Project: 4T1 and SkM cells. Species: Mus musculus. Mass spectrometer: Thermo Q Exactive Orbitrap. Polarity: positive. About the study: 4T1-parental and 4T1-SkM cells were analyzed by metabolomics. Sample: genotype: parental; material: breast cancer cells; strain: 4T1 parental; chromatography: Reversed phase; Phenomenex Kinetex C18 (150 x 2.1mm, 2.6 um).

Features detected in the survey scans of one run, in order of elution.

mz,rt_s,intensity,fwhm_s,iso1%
88.112,207,1.3e4,10,-
94.065,207,1.1e4,14,-
413.266,207,8.8e3,3,-
174.938,207,8.5e3,3,-
436.342,207,8.2e3,2,-
708.511,207,8.1e3,3,35
429.240,207,7.8e3,3,-
366.373,207,6.8e3,5,36
200.071,207,6.2e3,79,-
149.023,207,5.5e3,3,-
98.919,207,3.2e3,6,-
487.359,207,2.3e3,4,-
377.212,207,2.3e3,11,-
496.420,207,2.2e3,8,-
526.431,207,2.2e3,14,-
85.048,207,2.2e3,10,-
214.150,207,1.8e3,4,-
84.911,207,1.7e3,10,-
128.143,207,1.7e3,5,-
74.060,207,2.7e4,7,-
84.057,207,1.4e4,7,-
165.983,207,1.8e3,17,-
199.991,207,1.7e3,6,-
65.019,207,1.7e3,8,-
340.357,208,8.5e3,4,-
736.542,209,3.5e3,5,-
288.253,209,2.8e3,12,-
789.617,209,2.0e3,12,-
126.093,209,1.9e3,6,-
462.861,209,1.7e3,4,-
130.123,209,1.6e3,11,-
91.006,209,8.8e3,7,-
165.114,209,1.7e3,15,-
663.453,210,4.2e3,13,-
128.082,210,2.5e3,7,-
808.582,210,2.4e3,3,-
207.124,210,2.0e3,8,-
340.348,210,1.8e3,4,-
158.964,210,7.0e3,6,-
358.835,210,1.5e3,5,-
130.533,210,1.5e3,7,-
530.323,211,1.9e3,6,-
256.152,211,2.0e3,10,-
277.105,211,1.7e3,5,-
186.986,211,1.5e3,7,-
133.033,212,4.7e3,3,-
610.183,212,3.2e3,6,-
71.060,212,2.8e3,4,-
611.184,212,2.6e3,5,-
664.457,212,2.5e3,9,-
194.096,212,2.1e3,5,-
85.076,212,2.0e3,18,-
307.188,212,1.9e3,6,-
114.017,212,1.9e3,4,-
87.092,212,1.8e3,6,-
250.868,212,1.7e3,4,-
504.360,213,3.5e3,3,-
459.302,213,1.4e4,3,26
518.339,213,8.2e3,3,-
476.328,213,6.8e3,3,-
224.992,213,2.4e3,11,-
526.431,213,1.9e3,4,-
138.018,213,1.7e3,7,-
192.138,214,1.7e3,8,-
200.184,214,1.6e3,8,-
236.989,214,1.9e3,3,-
118.527,214,1.6e3,13,-
91.006,215,1.1e4,8,-
274.873,215,1.0e4,4,-
85.040,215,7.2e3,2,-
124.923,215,4.8e3,7,-
232.897,215,4.1e3,5,-
342.861,215,4.1e3,4,-
335.198,215,3.7e3,10,-
290.847,215,3.4e3,14,-
457.276,215,3.3e3,8,-
394.874,215,3.0e3,17,-
112.520,215,2.7e3,11,-
266.842,215,2.7e3,7,-
145.979,215,2.5e3,7,-
199.990,215,2.3e3,3,-
304.300,215,2.1e3,12,-
273.167,215,2.1e3,12,-
284.295,215,2.0e3,4,-
736.543,215,1.9e3,3,-
89.071,215,1.9e3,28,-
128.143,215,1.8e3,5,-
144.081,215,1.7e3,5,-
260.897,215,1.7e3,5,-
104.107,215,3.6e5,5,5
122.924,215,2.2e4,3,-
114.066,215,1.8e4,3,-
106.046,215,1.5e4,3,-
491.299,215,8.0e3,5,-
190.912,215,7.8e3,3,-
156.042,215,7.5e3,10,-
90.507,215,6.2e3,21,-
531.407,215,5.1e3,3,-
93.057,215,4.5e3,13,-
326.887,215,4.3e3,11,-
120.081,215,3.8e3,3,-
210.087,215,2.8e3,14,-
134.096,215,2.4e3,5,-
162.128,215,2.1e3,10,-
138.066,215,1.9e3,18,-
364.357,215,1.8e3,7,-
323.162,215,1.6e3,3,-
808.581,215,1.5e3,5,-
86.096,216,2.5e4,5,-
74.071,216,9.4e3,3,-
360.244,216,6.2e3,10,-
114.893,216,3.4e3,6,-
426.822,216,2.2e3,10,-
341.286,216,2.1e3,8,-
134.530,216,1.9e3,14,-
556.442,216,1.7e3,6,-
120.056,216,1.7e3,24,-
150.113,216,1.6e3,9,-
179.093,216,1.7e4,2,-
230.955,217,2.0e3,6,-
192.967,218,1.8e3,10,-
530.323,218,1.6e3,3,-
106.951,218,1.8e4,6,-
152.022,218,3.6e3,6,-
65.019,218,2.2e3,3,-
87.100,218,2.1e3,10,-
377.212,218,1.6e3,8,-
123.100,219,1.6e3,5,-
176.106,219,4.2e3,6,-
135.079,219,3.9e3,9,-
179.093,220,2.0e4,2,-
100.063,220,1.1e4,3,-
85.040,220,7.3e3,6,-
158.964,220,5.2e3,4,-
140.082,220,3.7e3,2,-
84.911,220,2.6e3,7,-
81.988,220,2.5e3,11,-
276.871,220,2.1e3,13,-
90.977,220,3.2e4,2,-
112.896,220,9.5e3,2,-
98.919,220,2.5e3,12,-
102.077,220,1.7e3,25,-
147.977,220,1.6e3,4,-
202.086,221,1.7e3,8,-
213.160,221,2.7e3,6,-
206.886,222,2.9e3,5,-
227.175,223,4.6e3,7,-
264.844,223,4.5e3,2,-
410.848,223,4.1e3,4,-
83.084,223,1.9e3,6,-
158.097,223,1.5e3,3,-
136.076,223,1.5e3,4,-
364.357,223,1.1e4,3,30
100.063,224,1.2e4,2,-
99.055,224,8.5e3,3,-
94.053,224,8.3e3,2,-
140.082,224,5.8e3,3,-
112.063,224,4.5e3,5,-
121.023,224,4.0e3,4,-
149.082,224,2.5e3,24,-
90.091,224,2.1e3,3,-
160.965,225,3.3e3,4,-
194.096,225,2.2e3,5,-
103.050,225,2.6e4,85,-
90.507,225,1.0e4,5,-
172.152,225,7.3e3,80,-
93.057,225,3.9e3,2,-
233.078,226,5.5e3,2,-
245.136,226,3.0e3,4,-
216.981,226,1.9e5,2,-
140.011,226,5.9e4,3,-
218.978,226,5.5e4,2,-
344.921,226,3.9e4,1,-
172.976,226,2.8e4,2,-
177.952,226,1.4e4,2,-
762.592,226,1.3e4,2,-
209.019,226,9.0e3,2,-
814.686,226,8.2e3,2,-
162.907,227,4.4e5,1,-
290.268,227,3.3e5,2,-
203.933,227,3.1e5,1,-
88.068,227,2.1e5,1,-
82.945,227,1.9e5,1,-
456.839,227,1.4e5,1,-
428.334,227,1.3e5,1,-
734.569,227,1.1e5,2,-
140.068,227,1.1e5,1,-
334.295,227,8.7e4,2,-
355.932,227,4.6e4,1,-
81.045,227,3.2e5,5,-
65.019,227,3.1e5,2,-
110.071,227,2.9e5,2,-
378.900,227,2.8e5,1,-
125.082,227,2.6e5,4,-
95.060,227,2.5e5,12,-
310.912,227,2.0e5,1,-
249.915,227,2.0e5,1,-
222.954,227,1.8e5,1,-
125.071,227,1.8e5,5,-
138.103,227,1.7e5,2,-
317.902,227,1.6e5,1,-
127.087,227,1.6e5,2,-
277.910,227,1.6e5,1,-
148.112,227,1.5e5,2,-
106.950,227,1.4e5,1,-
116.082,227,1.4e5,1,-
106.039,227,1.2e5,1,-
164.143,227,9.8e4,1,-
139.087,227,8.4e4,1,-
125.084,227,7.2e4,1,-
232.896,227,6.7e4,1,-
90.055,227,5.5e4,1,-
123.055,227,4.1e4,1,-
83.082,227,3.6e4,1,-
98.960,228,4.2e5,3,-
88.112,228,2.2e5,2,-
79.990,228,1.1e5,2,-
190.489,228,3.0e5,3,-
354.932,228,2.7e5,8,-
190.957,228,2.6e5,2,-
760.584,228,1.8e5,3,37
108.081,228,1.8e5,3,-
252.973,228,1.4e5,2,-
182.961,228,1.4e5,2,-
137.107,228,1.3e5,1,-
230.140,228,4.6e5,2,-
293.884,228,4.4e5,2,-
315.929,228,4.3e5,2,-
184.010,228,4.2e5,2,-
306.916,228,3.9e5,1,-
304.921,228,3.6e5,2,-
103.955,228,3.6e5,2,-
127.968,228,3.6e5,2,-
114.518,228,3.4e5,3,-
204.020,228,3.3e5,2,-
99.969,228,3.1e5,3,-
166.097,228,3.1e5,3,-
188.957,228,3.1e5,2,-
326.879,228,3.0e5,2,-
92.004,228,2.4e5,2,-
100.014,228,2.3e5,2,-
213.010,228,2.3e5,3,-
124.964,228,2.0e5,3,-
125.107,228,1.8e5,2,-
317.924,228,1.8e5,2,-
114.066,228,1.3e5,2,-
255.943,229,4.8e5,2,-
70.991,229,4.7e5,3,-
94.545,229,4.7e5,3,-
114.558,229,4.6e5,2,-
117.027,229,4.2e5,2,-
162.983,229,4.1e5,3,-
315.940,229,3.8e5,1,-
159.986,229,3.8e5,2,-
168.994,229,3.7e5,3,-
202.010,229,3.6e5,3,-
176.143,229,3.5e5,3,-
92.005,229,3.5e5,2,-
135.031,229,3.3e5,2,-
131.156,229,3.3e5,2,-
311.945,229,3.1e5,2,-
236.459,229,2.8e5,1,-
202.996,229,2.7e5,2,-
113.515,229,2.7e5,2,-
93.503,229,2.7e5,3,-
256.915,229,2.6e5,4,-
223.015,229,2.3e5,3,-
178.134,229,2.2e5,2,-
268.193,229,1.6e5,2,-
142.123,229,1.4e5,2,-
134.029,229,1.1e5,1,-
289.888,229,4.7e5,2,-
187.981,229,4.2e5,2,-
178.949,229,3.8e5,3,-
300.289,229,2.7e5,2,-
248.056,229,2.6e5,3,-
236.957,229,2.6e5,4,-
103.532,229,2.6e5,2,-
327.918,229,2.6e5,2,-
129.555,229,2.5e5,3,-
194.985,229,2.4e5,3,-
177.490,229,2.3e5,2,-
143.060,229,2.2e5,2,-
123.547,229,1.8e5,3,-
212.032,229,1.8e5,2,-
175.954,229,1.7e5,3,-
407.755,229,1.7e5,2,-
103.034,229,1.6e5,3,-
194.154,229,1.6e5,4,-
139.539,229,1.5e5,3,-
118.528,229,1.4e5,3,-
203.022,229,4.8e5,3,-
201.975,229,4.3e5,3,-
84.960,229,4.1e5,3,-
154.486,229,4.0e5,2,-
129.525,229,3.7e5,4,-
106.029,229,3.6e5,3,-
153.508,229,3.5e5,2,-
118.047,229,3.3e5,3,-
104.532,229,3.1e5,3,-
191.014,229,3.1e5,2,-
313.928,229,3.0e5,3,-
108.523,229,2.8e5,3,-
221.994,229,2.6e5,6,-
80.049,229,2.3e5,5,-
310.947,229,2.2e5,2,-
108.961,229,2.2e5,3,-
141.951,229,1.9e5,4,-
82.537,229,1.9e5,3,-
131.032,229,1.8e5,4,-
193.974,229,1.6e5,2,-
297.956,229,1.6e5,2,-
126.542,229,1.4e5,2,-
174.494,229,1.4e5,3,-
150.988,230,4.0e5,3,-
287.888,230,4.0e5,2,-
167.506,230,3.8e5,2,-
225.029,230,3.5e5,3,-
163.491,230,3.4e5,2,-
184.099,230,3.2e5,3,-
243.002,230,2.9e5,3,-
108.525,230,2.3e5,3,-
173.956,230,2.3e5,13,-
162.494,230,2.2e5,2,-
271.894,230,1.9e5,3,-
203.971,230,1.7e5,3,-
105.016,230,1.7e5,3,-
101.509,230,1.2e5,4,-
166.004,230,4.5e5,3,-
183.985,230,4.3e5,4,-
216.981,230,3.8e5,4,-
131.021,230,3.8e5,4,-
115.527,230,3.4e5,2,-
83.517,230,3.3e5,3,-
302.914,230,3.2e5,3,-
154.967,230,3.0e5,6,-
192.976,230,2.8e5,3,-
127.972,230,2.7e5,3,-
193.999,230,2.5e5,3,-
184.003,230,2.4e5,3,-
169.997,230,2.2e5,4,-
117.523,230,1.9e5,3,-
137.538,230,1.8e5,2,-
160.497,230,1.7e5,3,-
193.006,230,1.4e5,3,-
124.532,230,9.8e4,3,-
70.013,230,4.7e5,5,-
193.504,230,4.2e5,3,-
115.016,230,4.0e5,3,-
79.018,230,2.8e5,3,-
202.509,230,2.4e5,4,-
269.201,230,1.8e5,6,-
92.522,230,1.7e5,5,-
238.952,230,8.5e4,2,-
131.024,231,3.8e5,5,-
285.909,231,2.1e5,7,-
172.991,231,1.6e5,2,-
126.031,231,1.5e5,3,-
218.978,231,1.4e5,6,-
243.883,231,1.1e5,3,-
137.964,231,1.1e5,3,-
169.002,231,2.8e5,3,-
270.886,231,1.3e5,8,-
179.991,231,1.3e5,7,-
449.148,231,4.0e5,3,-
249.913,231,2.5e5,3,-
188.512,231,1.9e5,2,-
209.120,231,1.6e5,6,-
96.515,231,1.5e5,2,-
279.158,231,1.2e5,3,-
194.096,231,4.4e5,5,-
196.993,231,3.6e5,7,-
279.969,231,2.9e5,5,-
211.135,231,2.5e5,4,-
199.029,231,2.0e5,9,-
194.975,231,1.1e5,3,-
117.529,231,1.0e5,3,-
264.943,231,7.1e4,2,-
102.066,232,3.4e5,8,-
147.031,232,3.1e5,14,-
86.096,232,2.5e5,21,-
238.943,232,2.1e5,5,-
294.071,232,1.6e5,3,-
116.962,232,9.5e4,2,-
224.988,232,3.3e5,8,-
281.913,232,2.4e5,6,-
307.964,232,3.0e5,6,-
94.547,232,1.3e5,3,-
225.911,232,1.1e5,5,-
371.326,232,1.0e5,2,-
149.023,232,8.6e4,2,-
354.840,233,2.2e5,4,-
133.063,233,7.2e4,2,-
169.089,233,1.6e5,2,-
249.434,233,1.3e5,3,-
130.008,233,1.1e5,2,-
160.097,233,9.0e4,3,-
769.422,233,8.5e4,3,-
254.915,234,3.1e5,10,-
171.959,234,2.8e5,10,-
